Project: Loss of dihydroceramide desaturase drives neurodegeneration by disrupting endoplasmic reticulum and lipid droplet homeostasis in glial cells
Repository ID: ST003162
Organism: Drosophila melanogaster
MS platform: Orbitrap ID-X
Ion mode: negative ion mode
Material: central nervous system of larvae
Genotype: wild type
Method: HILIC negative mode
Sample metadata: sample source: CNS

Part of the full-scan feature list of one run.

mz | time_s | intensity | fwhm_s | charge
150.989 | 506 | 1.9e3 | 102 | -
155.036 | 506 | 1.8e3 | 44 | -
112.052 | 508 | 8.1e3 | 309 | -
159.031 | 508 | 7.9e3 | 25 | -
121.029 | 508 | 7.2e3 | 312 | -
107.025 | 508 | 6.0e3 | 138 | -
166.957 | 508 | 5.4e3 | 27 | -
93.000 | 508 | 5.3e3 | 10 | -
133.041 | 508 | 4.9e3 | 19 | -
102.020 | 508 | 4.8e3 | 29 | -
171.067 | 508 | 4.6e3 | 244 | -
235.954 | 508 | 4.5e3 | 54 | -
107.934 | 508 | 4.3e3 | 13 | -
154.026 | 508 | 3.5e3 | 29 | -
146.025 | 508 | 2.5e3 | 59 | -
151.051 | 508 | 2.4e3 | 42 | -
173.047 | 508 | 2.3e3 | 55 | -
133.052 | 508 | 2.1e3 | 15 | -
94.030 | 508 | 2.0e3 | 10 | -
72.993 | 508 | 1.9e3 | 31 | -
131.036 | 508 | 1.8e3 | 50 | -
255.229 | 510 | 1.0e4 | 19 | -
135.045 | 510 | 8.5e3 | 48 | -
138.031 | 510 | 8.0e3 | 61 | -
144.975 | 510 | 6.7e3 | 57 | -
283.259 | 510 | 5.4e3 | 46 | -
136.051 | 510 | 5.3e3 | 25 | -
157.123 | 510 | 5.1e3 | 29 | -
117.019 | 510 | 4.9e3 | 19 | -
141.030 | 510 | 4.2e3 | 15 | -
116.934 | 510 | 3.4e3 | 13 | -
139.051 | 510 | 3.2e3 | 27 | -
107.050 | 510 | 3.1e3 | 42 | -
175.025 | 510 | 2.7e3 | 11 | -
81.046 | 510 | 2.5e3 | 11 | -
129.030 | 510 | 2.5e3 | 40 | -
158.047 | 510 | 2.4e3 | 42 | -
146.966 | 510 | 2.4e3 | 29 | -
224.916 | 510 | 2.3e3 | 40 | -
118.951 | 510 | 2.2e3 | 34 | -
164.046 | 510 | 2.2e3 | 29 | -
156.057 | 510 | 2.1e3 | 40 | -
143.071 | 510 | 1.9e3 | 23 | -
124.040 | 512 | 3.1e3 | 11 | -
122.036 | 512 | 2.9e3 | 10 | -
169.098 | 512 | 2.9e3 | 25 | -
103.015 | 512 | 2.8e3 | 13 | -
122.025 | 512 | 2.6e3 | 11 | -
183.067 | 512 | 2.2e3 | 63 | -
189.040 | 512 | 2.1e3 | 13 | -
140.025 | 512 | 2.1e3 | 38 | -
74.994 | 512 | 2.0e3 | 19 | -
228.932 | 512 | 1.8e3 | 46 | -
90.010 | 513 | 2.0e4 | 336 | -
99.926 | 513 | 1.7e4 | 6 | -
117.929 | 513 | 6.7e3 | 8 | -
108.020 | 513 | 3.7e3 | 17 | -
112.040 | 513 | 3.2e3 | 13 | -
143.035 | 513 | 2.7e3 | 71 | -
150.056 | 513 | 2.4e3 | 32 | -
195.906 | 513 | 2.3e3 | 36 | -
160.051 | 513 | 2.0e3 | 119 | -
168.020 | 513 | 1.8e3 | 86 | -
114.020 | 515 | 1.0e4 | 296 | -
114.936 | 515 | 7.5e3 | 13 | -
172.063 | 515 | 6.2e3 | 73 | -
76.970 | 515 | 6.0e3 | 17 | -
166.957 | 515 | 5.3e3 | 10 | -
137.035 | 515 | 4.4e3 | 32 | -
164.071 | 515 | 4.2e3 | 10 | -
442.017 | 515 | 4.0e3 | 10 | -
155.046 | 515 | 4.0e3 | 15 | -
162.893 | 515 | 3.9e3 | 19 | -
142.041 | 515 | 3.8e3 | 54 | -
162.982 | 515 | 3.6e3 | 29 | -
130.931 | 515 | 3.4e3 | 17 | -
100.040 | 515 | 3.1e3 | 33 | -
162.067 | 515 | 2.7e3 | 53 | -
167.036 | 515 | 2.6e3 | 197 | -
82.041 | 515 | 2.4e3 | 44 | -
159.894 | 515 | 2.2e3 | 17 | -
170.036 | 515 | 2.1e3 | 40 | -
182.047 | 515 | 2.1e3 | 46 | -
160.015 | 515 | 2.0e3 | 34 | -
160.892 | 515 | 1.9e3 | 21 | -
124.051 | 515 | 1.9e3 | 61 | -
134.047 | 517 | 1.2e4 | 19 | -
240.871 | 517 | 5.3e3 | 13 | -
130.051 | 517 | 4.4e3 | 23 | -
116.934 | 517 | 3.9e3 | 52 | -
129.056 | 517 | 3.7e3 | 15 | -
238.870 | 517 | 3.1e3 | 17 | -
237.871 | 517 | 3.0e3 | 15 | -
158.944 | 517 | 2.8e3 | 13 | -
112.004 | 517 | 2.8e3 | 32 | -
156.895 | 517 | 2.8e3 | 15 | -
188.939 | 517 | 2.7e3 | 31 | -
234.872 | 517 | 2.7e3 | 21 | -
212.835 | 517 | 2.4e3 | 63 | -
283.257 | 517 | 2.2e3 | 98 | -
143.036 | 517 | 2.1e3 | 36 | -
198.954 | 517 | 1.9e3 | 48 | -
149.035 | 517 | 1.7e3 | 65 | -
172.958 | 519 | 8.3e3 | 29 | -
88.004 | 519 | 4.8e3 | 44 | -
93.019 | 519 | 4.6e3 | 82 | -
144.057 | 519 | 3.3e3 | 31 | -
122.967 | 519 | 2.6e3 | 32 | -
194.869 | 519 | 2.3e3 | 80 | -
171.139 | 519 | 2.0e3 | 125 | -
116.959 | 519 | 1.8e3 | 19 | -
74.994 | 519 | 1.8e3 | 15 | -
88.040 | 521 | 1.0e4 | 19 | -
127.051 | 521 | 3.2e3 | 17 | -
162.960 | 521 | 2.0e3 | 36 | -
101.061 | 521 | 2.0e3 | 25 | -
185.082 | 521 | 1.8e3 | 25 | -
108.045 | 521 | 1.8e3 | 31 | -
203.834 | 521 | 1.8e3 | 34 | -
147.056 | 521 | 1.7e3 | 38 | -
102.056 | 523 | 4.3e3 | 17 | -
158.036 | 523 | 3.2e3 | 29 | -
123.056 | 523 | 2.8e3 | 71 | -
132.030 | 523 | 2.1e3 | 31 | -
143.071 | 523 | 2.0e3 | 13 | -
94.993 | 523 | 1.7e3 | 25 | -
174.954 | 525 | 7.0e3 | 34 | -
85.029 | 525 | 4.1e3 | 27 | -
100.040 | 525 | 3.9e3 | 15 | -
98.967 | 525 | 3.3e3 | 19 | -
165.030 | 525 | 2.4e3 | 40 | -
117.046 | 525 | 2.3e3 | 21 | -
110.036 | 525 | 2.3e3 | 23 | -
135.056 | 525 | 2.1e3 | 42 | -
133.052 | 525 | 1.8e3 | 27 | -
136.077 | 525 | 1.7e3 | 61 | -
76.970 | 527 | 5.1e3 | 38 | -
117.019 | 527 | 4.9e3 | 25 | -
115.051 | 527 | 2.8e3 | 25 | -
134.036 | 527 | 2.4e3 | 31 | -
127.897 | 527 | 2.3e3 | 21 | -
104.035 | 527 | 2.3e3 | 42 | -
114.936 | 529 | 7.2e3 | 13 | -
107.934 | 529 | 4.6e3 | 25 | -
155.046 | 529 | 3.8e3 | 36 | -
122.036 | 529 | 2.7e3 | 36 | -
86.025 | 529 | 2.7e3 | 19 | -
122.025 | 529 | 2.6e3 | 46 | -
113.024 | 529 | 2.4e3 | 42 | -
187.097 | 529 | 2.3e3 | 13 | -
135.020 | 529 | 1.9e3 | 61 | -
196.938 | 531 | 2.1e4 | 10 | -
96.009 | 531 | 4.9e3 | 31 | -
112.040 | 531 | 3.3e3 | 17 | -
144.020 | 531 | 3.3e3 | 21 | -
171.103 | 531 | 3.2e3 | 57 | -
316.897 | 531 | 3.1e3 | 34 | -
153.030 | 531 | 3.0e3 | 15 | -
132.056 | 531 | 2.7e3 | 11 | -
81.046 | 531 | 2.6e3 | 36 | -
143.108 | 531 | 2.4e3 | 50 | -
156.056 | 531 | 2.2e3 | 10 | -
134.061 | 531 | 2.1e3 | 36 | -
184.052 | 531 | 1.9e3 | 148 | -
255.229 | 532 | 1.0e4 | 29 | -
159.031 | 532 | 7.2e3 | 19 | -
75.009 | 532 | 5.3e3 | 50 | -
148.051 | 532 | 4.1e3 | 17 | -
108.020 | 532 | 3.9e3 | 25 | -
103.015 | 532 | 2.7e3 | 13 | -
107.050 | 532 | 2.2e3 | 15 | -
164.046 | 532 | 2.1e3 | 8 | -
155.036 | 532 | 1.9e3 | 15 | -
112.984 | 534 | 6.4e3 | 73 | -
109.041 | 534 | 5.1e3 | 61 | -
258.913 | 534 | 3.1e3 | 50 | -
136.040 | 534 | 3.0e3 | 11 | -
217.021 | 534 | 2.9e3 | 17 | -
111.009 | 534 | 2.2e3 | 38 | -
199.170 | 534 | 2.1e3 | 125 | -
147.030 | 536 | 5.0e3 | 29 | -
154.026 | 536 | 4.2e3 | 29 | -
112.004 | 536 | 3.1e3 | 13 | -
86.025 | 536 | 2.5e3 | 15 | -
156.041 | 536 | 2.1e3 | 27 | -
145.052 | 536 | 1.8e3 | 17 | -
87.045 | 538 | 3.0e3 | 21 | -
132.030 | 538 | 1.7e3 | 29 | -
194.906 | 540 | 1.6e4 | 21 | -
114.936 | 540 | 7.2e3 | 23 | -
111.020 | 540 | 5.7e3 | 54 | -
120.057 | 540 | 4.1e3 | 17 | -
129.056 | 540 | 4.0e3 | 21 | -
294.916 | 540 | 3.7e3 | 42 | -
98.967 | 540 | 2.9e3 | 33 | -
176.960 | 540 | 2.2e3 | 13 | -
73.029 | 540 | 2.0e3 | 44 | -
143.071 | 540 | 1.8e3 | 25 | -
338.989 | 542 | 1.8e4 | 12 | 1
157.123 | 542 | 4.8e3 | 21 | -
173.495 | 542 | 4.4e3 | 15 | -
107.934 | 542 | 4.3e3 | 10 | -
141.030 | 542 | 3.9e3 | 29 | -
110.025 | 542 | 3.6e3 | 35 | -
118.041 | 542 | 3.4e3 | 19 | -
142.041 | 542 | 3.0e3 | 17 | -
94.030 | 542 | 2.7e3 | 44 | -
117.929 | 542 | 2.6e3 | 23 | -
195.906 | 542 | 2.6e3 | 29 | -
93.035 | 542 | 2.5e3 | 17 | -
187.097 | 542 | 2.1e3 | 15 | -
171.031 | 542 | 2.0e3 | 36 | -
168.991 | 542 | 1.9e3 | 23 | -
470.880 | 542 | 1.8e3 | 27 | -
87.003 | 542 | 1.8e3 | 13 | -
144.030 | 542 | 1.7e3 | 15 | -
91.030 | 544 | 2.2e4 | 12 | -
191.017 | 544 | 4.4e3 | 35 | -
156.041 | 544 | 2.4e3 | 19 | -
107.050 | 544 | 2.4e3 | 25 | -
202.062 | 544 | 2.0e3 | 109 | -
146.024 | 544 | 1.9e3 | 21 | -
127.015 | 544 | 1.8e3 | 23 | -
99.926 | 546 | 8.0e3 | 17 | -
102.056 | 546 | 4.4e3 | 42 | -
78.959 | 548 | 7.7e3 | 13 | -
156.943 | 548 | 5.3e3 | 25 | -
173.494 | 548 | 4.4e3 | 50 | -
105.046 | 548 | 2.3e3 | 10 | -
128.034 | 550 | 5.8e3 | 13 | -
108.020 | 550 | 3.7e3 | 12 | -
160.025 | 550 | 3.6e3 | 67 | -
136.040 | 550 | 3.2e3 | 15 | -
133.014 | 550 | 2.8e3 | 15 | -
142.051 | 552 | 5.1e3 | 35 | -
196.936 | 552 | 4.4e3 | 25 | -
143.915 | 552 | 3.3e3 | 17 | -
162.982 | 552 | 3.1e3 | 15 | -
147.030 | 552 | 3.1e3 | 8 | -
185.082 | 552 | 1.9e3 | 83 | -
131.091 | 552 | 1.8e3 | 71 | -
255.229 | 554 | 1.0e4 | 17 | -
130.051 | 554 | 4.8e3 | 10 | -
184.986 | 554 | 4.6e3 | 27 | -
96.009 | 554 | 4.5e3 | 21 | -
107.934 | 554 | 3.8e3 | 10 | -
129.019 | 554 | 3.4e3 | 13 | -
148.051 | 554 | 3.2e3 | 31 | -
158.036 | 554 | 3.2e3 | 10 | -
74.994 | 554 | 2.4e3 | 31 | -
151.051 | 554 | 2.2e3 | 117 | -
162.067 | 554 | 2.1e3 | 15 | -
78.959 | 556 | 8.7e3 | 27 | -
99.019 | 556 | 8.4e3 | 25 | -
135.045 | 556 | 8.2e3 | 19 | -
102.020 | 556 | 5.4e3 | 52 | -
96.959 | 556 | 5.2e3 | 58 | -
157.123 | 556 | 4.7e3 | 15 | -
272.934 | 556 | 3.4e3 | 84 | -
120.057 | 556 | 3.2e3 | 17 | -
87.045 | 556 | 3.1e3 | 23 | -
85.029 | 556 | 2.9e3 | 13 | -
156.941 | 556 | 2.3e3 | 79 | -
101.036 | 556 | 2.0e3 | 29 | -
157.052 | 557 | 1.1e4 | 35 | -
95.980 | 557 | 5.7e3 | 58 | -
93.000 | 557 | 5.7e3 | 42 | -
125.900 | 557 | 5.5e3 | 25 | -
138.031 | 557 | 5.1e3 | 48 | -
124.040 | 557 | 4.0e3 | 25 | -
170.997 | 557 | 3.7e3 | 25 | -
176.961 | 557 | 3.7e3 | 19 | -
105.046 | 557 | 2.8e3 | 23 | -
112.040 | 557 | 2.7e3 | 19 | -
154.942 | 557 | 2.3e3 | 17 | -
234.920 | 557 | 2.3e3 | 79 | -
127.015 | 557 | 2.1e3 | 10 | -
143.108 | 557 | 2.1e3 | 23 | -
350.913 | 557 | 1.8e3 | 25 | -
129.030 | 557 | 1.7e3 | 46 | -
133.041 | 559 | 5.2e3 | 29 | -
164.072 | 559 | 3.6e3 | 27 | -
129.056 | 559 | 3.4e3 | 15 | -
112.004 | 559 | 3.3e3 | 60 | -
112.937 | 559 | 2.9e3 | 15 | -
155.046 | 559 | 2.6e3 | 10 | -
122.036 | 559 | 2.4e3 | 12 | -
158.082 | 559 | 2.3e3 | 96 | -
153.030 | 559 | 2.0e3 | 50 | -
158.047 | 559 | 1.9e3 | 33 | -
143.071 | 559 | 1.7e3 | 10 | -
130.051 | 561 | 4.8e3 | 21 | -
117.019 | 563 | 4.3e3 | 21 | -
132.057 | 563 | 3.4e3 | 36 | -
107.050 | 563 | 2.5e3 | 10 | -
81.046 | 563 | 2.3e3 | 17 | -
572.812 | 563 | 2.2e3 | 27 | -
187.097 | 563 | 2.2e3 | 13 | -
125.024 | 563 | 1.8e3 | 17 | -
73.029 | 563 | 1.7e3 | 21 | -
90.010 | 565 | 1.8e4 | 46 | -
99.926 | 565 | 1.1e4 | 8 | -
116.927 | 565 | 5.4e3 | 8 | -
94.013 | 565 | 5.2e3 | 71 | -
135.945 | 565 | 5.0e3 | 17 | -
158.036 | 565 | 4.0e3 | 54 | -
137.036 | 565 | 3.9e3 | 25 | -
144.057 | 565 | 3.4e3 | 10 | -
112.040 | 565 | 3.2e3 | 23 | -
142.041 | 565 | 3.1e3 | 11 | -
136.040 | 565 | 3.1e3 | 61 | -
143.035 | 565 | 2.6e3 | 25 | -
115.051 | 565 | 2.1e3 | 13 | -
146.036 | 565 | 2.1e3 | 29 | -
131.036 | 565 | 1.9e3 | 11 | -
87.003 | 565 | 1.9e3 | 15 | -
108.045 | 565 | 1.8e3 | 13 | -
470.880 | 565 | 1.7e3 | 44 | -
125.900 | 567 | 4.9e3 | 15 | -
75.009 | 567 | 4.1e3 | 21 | -
157.123 | 567 | 4.1e3 | 8 | -
76.970 | 567 | 3.9e3 | 17 | -
129.019 | 567 | 3.4e3 | 8 | -
133.014 | 567 | 2.1e3 | 40 | -
162.982 | 569 | 3.1e3 | 23 | -
138.935 | 569 | 2.8e3 | 46 | -
160.015 | 569 | 2.1e3 | 36 | -
129.055 | 571 | 3.8e3 | 10 | -
137.940 | 571 | 2.4e3 | 8 | -
131.035 | 571 | 2.2e3 | 212 | -
146.025 | 571 | 2.1e3 | 71 | -
104.035 | 571 | 1.8e3 | 36 | -
87.045 | 573 | 3.3e3 | 33 | -
86.025 | 573 | 3.1e3 | 35 | -
115.040 | 573 | 2.8e3 | 17 | -
216.934 | 573 | 2.4e3 | 31 | -
209.009 | 573 | 1.9e3 | 15 | -
255.229 | 575 | 8.8e3 | 12 | -
326.845 | 575 | 8.0e3 | 46 | 2
114.936 | 575 | 6.7e3 | 33 | -
392.877 | 575 | 3.8e3 | 94 | -
117.019 | 575 | 3.7e3 | 12 | -
124.040 | 575 | 3.6e3 | 8 | -
129.019 | 575 | 3.6e3 | 25 | -
96.977 | 575 | 3.4e3 | 12 | -
144.020 | 575 | 3.3e3 | 56 | -
139.051 | 575 | 3.1e3 | 48 | -
74.994 | 575 | 3.0e3 | 17 | -
170.997 | 575 | 2.9e3 | 21 | -
326.347 | 575 | 2.3e3 | 17 | -
122.025 | 575 | 2.2e3 | 15 | -
350.913 | 575 | 2.0e3 | 10 | -
73.029 | 575 | 1.9e3 | 19 | -
108.045 | 575 | 1.8e3 | 15 | -
133.041 | 577 | 4.0e3 | 19 | -
141.030 | 577 | 3.6e3 | 19 | -
144.057 | 577 | 3.2e3 | 12 | -
252.934 | 577 | 3.1e3 | 106 | -
94.030 | 577 | 2.9e3 | 23 | -
103.015 | 577 | 2.9e3 | 13 | -
115.051 | 577 | 2.8e3 | 21 | -
158.950 | 577 | 2.7e3 | 35 | -
122.036 | 577 | 2.3e3 | 19 | -
327.844 | 577 | 2.2e3 | 23 | -
187.097 | 577 | 2.0e3 | 17 | -
127.897 | 577 | 1.9e3 | 19 | -
157.123 | 579 | 4.5e3 | 13 | -
125.899 | 579 | 4.1e3 | 25 | -
120.057 | 579 | 2.8e3 | 25 | -
127.015 | 579 | 2.1e3 | 52 | -
113.024 | 579 | 2.0e3 | 19 | -
137.940 | 580 | 3.2e3 | 23 | -
74.993 | 580 | 2.9e3 | 21 | -
135.945 | 582 | 8.2e3 | 38 | -
102.056 | 582 | 4.6e3 | 27 | -
216.925 | 582 | 4.2e3 | 42 | -
111.056 | 582 | 3.2e3 | 29 | -
325.848 | 582 | 2.4e3 | 10 | -
158.082 | 582 | 2.1e3 | 13 | -
103.999 | 582 | 1.7e3 | 83 | -
129.056 | 584 | 4.1e3 | 19 | -
154.942 | 584 | 3.3e3 | 38 | -
157.949 | 584 | 2.7e3 | 50 | -
116.934 | 584 | 2.5e3 | 15 | -
143.108 | 584 | 2.2e3 | 88 | -
107.050 | 586 | 2.5e3 | 29 | -
96.009 | 588 | 4.3e3 | 42 | -
125.036 | 588 | 3.2e3 | 8 | -
85.029 | 588 | 3.2e3 | 31 | -
724.832 | 588 | 2.0e3 | 38 | -
111.020 | 590 | 6.4e3 | 40 | -
160.015 | 590 | 2.5e3 | 23 | -
130.931 | 590 | 2.3e3 | 52 | -
158.082 | 590 | 2.0e3 | 54 | -
169.098 | 590 | 2.0e3 | 152 | -
746.814 | 590 | 1.9e3 | 33 | -
214.937 | 592 | 2.1e4 | 173 | -
109.041 | 592 | 5.3e3 | 109 | -
106.041 | 592 | 4.6e3 | 35 | -
93.019 | 592 | 4.5e3 | 38 | -
